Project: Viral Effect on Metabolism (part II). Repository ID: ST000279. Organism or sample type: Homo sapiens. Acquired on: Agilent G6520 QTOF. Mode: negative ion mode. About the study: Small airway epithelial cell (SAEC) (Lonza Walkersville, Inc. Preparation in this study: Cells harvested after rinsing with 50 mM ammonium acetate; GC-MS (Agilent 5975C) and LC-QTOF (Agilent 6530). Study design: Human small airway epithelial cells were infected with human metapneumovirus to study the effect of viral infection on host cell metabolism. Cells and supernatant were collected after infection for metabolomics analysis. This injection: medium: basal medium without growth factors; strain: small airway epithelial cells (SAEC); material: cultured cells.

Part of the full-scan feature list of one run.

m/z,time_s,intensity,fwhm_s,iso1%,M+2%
638.952,804,1.1e3,15,-,-
502.251,805,1.2e3,16,-,-
530.965,805,1.2e3,28,-,-
318.147,805,1.0e3,27,-,-
470.253,806,1.7e3,27,-,-
255.026,807,1.8e3,29,-,-
230.990,808,1.6e3,28,-,-
503.278,808,1.5e3,35,-,-
444.247,808,1.2e3,14,-,-
253.217,808,1.2e3,69,-,-
414.253,809,1.8e3,157,-,-
430.247,809,1.2e3,47,-,-
480.969,810,2.2e3,12,-,-
475.300,810,1.8e3,33,-,-
435.281,811,2.4e3,9,-,-
588.955,811,2.3e3,11,-,-
511.279,811,1.1e3,8,-,-
310.877,812,1.5e3,24,-,-
180.953,812,1.0e3,19,-,-
463.289,813,1.9e3,6,40,-
260.009,813,1.2e3,14,-,-
462.277,814,1.2e3,57,-,-
167.036,814,1.1e3,14,-,-
244.057,815,2.8e3,16,-,-
538.958,815,2.4e3,12,-,-
430.972,815,2.1e3,16,-,-
517.284,815,1.6e3,44,-,-
583.353,815,1.2e3,13,-,-
258.921,815,1.2e3,30,-,-
95.962,815,1.1e3,15,-,-
78.960,816,2.4e3,14,-,-
180.951,816,1.1e3,28,-,-
228.934,816,1.0e3,16,-,-
625.393,816,1.0e3,59,-,-
154.915,817,2.5e3,10,-,-
275.108,817,1.5e3,8,-,-
351.093,818,1.7e3,58,-,-
365.231,818,1.6e3,18,-,-
592.330,818,1.2e3,28,-,-
457.279,819,1.0e3,27,-,-
472.254,820,1.5e3,62,-,-
608.382,820,1.4e3,125,-,-
280.984,820,1.3e3,23,-,-
495.271,820,1.1e3,46,-,-
637.343,821,1.2e3,15,-,-
248.050,821,1.1e3,7,-,-
253.070,822,1.3e3,32,-,-
511.270,822,1.3e3,10,-,-
318.148,822,1.3e3,66,-,-
286.046,822,1.1e3,29,-,-
661.367,822,1.0e3,34,-,-
61.989,823,1.8e3,86,-,-
275.104,824,1.4e3,6,-,-
271.080,824,1.3e3,51,-,-
262.077,824,1.2e3,17,-,-
130.994,824,1.1e3,36,-,-
609.353,825,1.7e3,186,-,-
192.070,825,1.5e3,90,-,-
281.248,825,1.1e3,171,-,-
502.254,825,1.0e3,14,-,-
1034.992,825,1.0e3,21,-,-
271.016,826,1.3e3,25,-,-
463.289,827,2.3e3,10,-,-
470.253,827,2.0e3,61,-,-
244.906,827,2.0e3,68,-,-
635.359,827,1.5e3,69,-,-
205.051,827,1.4e3,10,-,-
310.879,827,1.4e3,53,-,-
260.880,828,2.0e3,80,-,-
304.169,828,1.9e3,88,-,-
261.127,829,1.7e3,81,-,-
262.074,829,1.3e3,37,-,-
619.331,829,1.0e3,50,-,-
230.994,830,1.5e3,44,-,-
488.964,830,1.4e3,12,-,-
513.283,830,1.3e3,21,-,-
477.326,830,1.1e3,8,-,-
488.959,831,1.5e3,24,-,-
419.246,831,1.0e3,5,-,-
263.038,832,2.1e3,45,-,-
450.309,832,1.6e3,27,-,-
271.022,832,1.5e3,13,-,-
248.049,832,1.1e3,13,-,-
607.383,833,3.1e3,540,-,-
326.851,833,1.6e3,73,-,-
380.977,833,1.5e3,36,-,-
222.889,833,1.3e3,57,-,-
502.248,833,1.1e3,6,-,-
330.984,834,1.8e3,15,-,-
418.254,834,1.6e3,21,-,-
325.022,834,1.3e3,8,-,-
445.275,834,1.2e3,19,-,-
342.825,834,1.2e3,43,-,-
420.258,834,1.0e3,6,-,-
297.106,836,2.3e3,13,-,-
365.110,836,1.3e3,85,-,-
154.916,837,3.1e3,18,-,-
488.282,837,1.9e3,29,-,-
313.079,837,1.4e3,12,-,-
503.276,837,1.3e3,11,-,-
